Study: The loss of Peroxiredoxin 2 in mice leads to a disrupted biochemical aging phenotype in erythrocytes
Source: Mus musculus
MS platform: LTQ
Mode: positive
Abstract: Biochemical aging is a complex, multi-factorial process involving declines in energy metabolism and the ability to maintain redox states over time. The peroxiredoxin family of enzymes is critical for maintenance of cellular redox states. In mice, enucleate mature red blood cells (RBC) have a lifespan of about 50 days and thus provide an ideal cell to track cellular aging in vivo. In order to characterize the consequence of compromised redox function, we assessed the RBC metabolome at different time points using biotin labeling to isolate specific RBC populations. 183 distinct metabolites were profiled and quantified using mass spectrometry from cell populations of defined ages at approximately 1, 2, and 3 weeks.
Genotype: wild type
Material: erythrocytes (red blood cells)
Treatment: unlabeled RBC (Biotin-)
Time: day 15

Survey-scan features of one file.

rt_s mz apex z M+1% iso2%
38 820.6 1.2e4 - - -
38 759.4 1.2e4 - - -
38 838.5 1.2e4 - - -
38 673.5 1.2e4 - - -
38 722.7 1.1e4 1 55 -
38 762.5 1.1e4 - - -
38 657.7 1.0e4 - - -
38 610.7 1.0e4 - - -
38 554.6 9.7e3 - - -
38 612.4 9.4e3 - - -
38 583.7 8.2e3 - - -
38 895.6 7.6e3 - - -
38 696.6 7.6e3 - - -
38 842.5 7.5e3 - - -
39 220.1 4.4e4 - - -
39 433.2 3.8e4 - - -
39 400.7 3.7e4 - - -
39 552.5 3.5e4 - - -
39 536.6 3.0e4 - - -
39 332.8 2.6e4 - - -
39 688.5 2.6e4 - - -
39 788.4 2.4e4 - - -
39 652.0 2.3e4 - - -
39 765.7 2.3e4 - - -
39 706.4 2.2e4 - - -
39 636.6 2.2e4 - - -
39 674.5 2.1e4 - - -
39 804.1 2.0e4 - - -
39 584.7 1.9e4 - - -
39 484.8 1.9e4 - - -
39 500.6 1.9e4 - - -
39 622.6 1.8e4 1 53 -
39 606.5 1.7e4 - - -
39 570.4 1.6e4 - - -
39 528.7 1.6e4 - - -
39 789.8 1.6e4 - - -
39 848.4 1.6e4 1 80 -
39 826.4 1.6e4 - - -
39 634.6 1.5e4 - - -
39 638.5 1.5e4 - - -
39 588.7 1.5e4 - - -
39 708.5 1.5e4 1 53 -
39 721.9 1.4e4 - - -
39 656.4 1.4e4 - - -
39 611.7 1.3e4 - - -
39 756.5 1.3e4 - - -
39 645.6 1.3e4 - - -
39 346.9 1.3e4 - - -
39 624.6 1.3e4 - - -
39 572.5 1.2e4 - - -
39 720.5 1.2e4 - - -
39 855.0 1.2e4 - - -
39 504.7 1.2e4 - - -
39 758.6 1.1e4 - - -
39 592.6 1.1e4 - - -
39 556.4 1.1e4 - - -
39 828.4 1.0e4 - - -
39 608.5 1.0e4 - - -
39 510.1 1.0e4 - - -
39 351.1 9.6e3 - - -
39 694.6 9.4e3 - - -
39 875.3 9.0e3 - - -
39 575.7 8.7e3 - - -
39 898.5 6.8e3 - - -
39 557.4 6.7e3 - - -
39 252.9 6.5e4 1 27 -
39 197.1 4.6e4 - - -
39 416.7 4.0e4 - - -
39 213.1 3.9e4 - - -
39 233.0 3.4e4 - - -
39 300.8 3.4e4 - - -
39 399.1 3.0e4 - - -
39 203.1 3.0e4 - - -
39 248.9 3.0e4 - - -
39 384.8 2.9e4 - - -
39 165.1 2.8e4 - - -
39 418.4 2.8e4 - - -
39 166.1 2.4e4 - - -
39 136.1 2.2e4 - - -
39 252.2 2.2e4 - - -
39 161.1 2.1e4 - - -
39 155.1 2.1e4 - - -
39 235.1 1.8e4 - - -
39 436.7 1.7e4 - - -
39 302.9 1.7e4 1 31 -
39 568.7 1.7e4 - - -
39 348.8 1.5e4 - - -
39 520.7 1.4e4 - - -
39 497.7 1.4e4 - - -
39 620.7 1.4e4 - - -
39 490.6 1.3e4 - - -
39 625.5 1.3e4 - - -
39 593.9 1.2e4 - - -
39 346.1 1.2e4 - - -
39 539.8 1.2e4 1 52 -
39 571.5 1.2e4 - - -
39 178.1 1.1e4 - - -
39 523.6 1.1e4 - - -
39 544.9 1.1e4 - - -
39 488.6 9.8e3 - - -
39 641.4 9.4e3 - - -
39 256.1 9.3e3 - - -
39 272.0 9.0e3 - - -
39 605.6 8.8e3 - - -
39 626.6 8.7e3 - - -
39 617.5 8.4e3 - - -
39 408.9 8.1e3 - - -
39 525.8 7.9e3 - - -
39 364.8 7.7e3 - - -
39 760.9 7.6e3 - - -
39 481.8 7.2e3 - - -
39 262.0 6.5e3 - - -
39 627.6 6.4e3 - - -
40 121.1 5.9e4 - - -
40 133.1 5.1e4 - - -
40 143.1 4.2e4 - - -
40 156.1 4.0e4 - - -
40 172.1 3.0e4 - - -
40 113.0 1.9e4 - - -
40 336.2 8.3e3 - - -
40 292.1 7.4e3 - - -
40 314.0 7.2e3 - - -
40 441.6 7.2e3 - - -
40 394.4 3.3e4 - - -
40 224.0 2.0e4 - - -
40 216.2 1.6e4 - - -
40 212.2 1.3e4 - - -
40 330.0 1.3e4 - - -
40 263.1 1.2e4 - - -
40 322.0 8.0e3 - - -
40 383.7 5.5e4 - - -
40 277.1 5.0e4 - - -
40 225.2 2.8e4 - - -
40 307.9 2.4e4 - - -
40 228.1 2.2e4 - - -
40 309.1 1.8e4 - - -
40 320.9 1.7e4 - - -
40 160.1 1.7e4 - - -
41 184.1 6.6e4 - - -
41 268.0 5.7e4 - - -
41 306.9 1.2e4 - - -
41 333.9 7.5e3 - - -
41 208.4 6.9e3 - - -
41 472.8 5.7e4 1 18 -
41 209.3 3.9e4 - - -
41 472.1 3.0e4 - - -
41 219.2 2.6e4 - - -
41 360.0 1.5e4 - - -
41 188.0 6.0e4 - - -
41 201.2 5.5e4 - - -
41 338.3 4.6e4 - - -
41 193.1 4.1e4 1 21 -
41 248.1 2.8e4 - - -
41 200.3 1.5e4 - - -
41 373.3 1.4e4 - - -
41 125.2 7.5e3 - - -
42 204.1 5.4e4 - - -
42 187.1 3.9e4 - - -
42 284.3 3.7e4 - - -
42 278.3 3.4e4 - - -
42 173.1 3.4e4 - - -
42 355.0 1.3e4 - - -
42 336.9 1.2e4 - - -
42 114.2 2.4e4 - - -
42 182.2 2.3e4 - - -
42 130.3 2.2e4 - - -
42 196.2 1.7e4 - - -
42 252.2 8.0e3 - - -
43 279.0 6.1e4 1 21 14
43 325.3 1.3e4 - - -
43 276.2 1.1e4 - - -
43 257.1 1.0e4 - - -
43 346.0 9.4e3 - - -
43 246.1 9.0e3 - - -
43 283.1 1.1e4 - - -
44 453.7 9.6e3 - - -
44 282.4 7.3e3 - - -
44 138.1 3.3e4 - - -
44 454.9 3.1e4 1 18 -
44 323.1 2.4e4 - - -
44 379.2 1.9e4 1 20 -
44 191.1 9.7e3 - - -
44 371.1 9.7e3 - - -
44 472.0 8.2e3 - - -
44 419.0 7.2e3 - - -
45 374.2 5.0e4 - - -
45 272.1 1.9e4 - - -
45 454.1 1.1e4 - - -
45 338.0 9.5e3 - - -
45 373.2 1.5e4 - - -
46 162.1 6.3e4 - - -
46 310.0 4.2e4 1 24 -
46 303.1 8.3e3 - - -
46 299.1 8.3e3 - - -
46 509.9 6.6e3 - - -
46 244.1 3.7e4 - - -
47 344.8 2.4e4 - - -
47 370.3 1.2e4 - - -
47 190.1 1.0e4 - - -
47 263.1 9.8e3 - - -
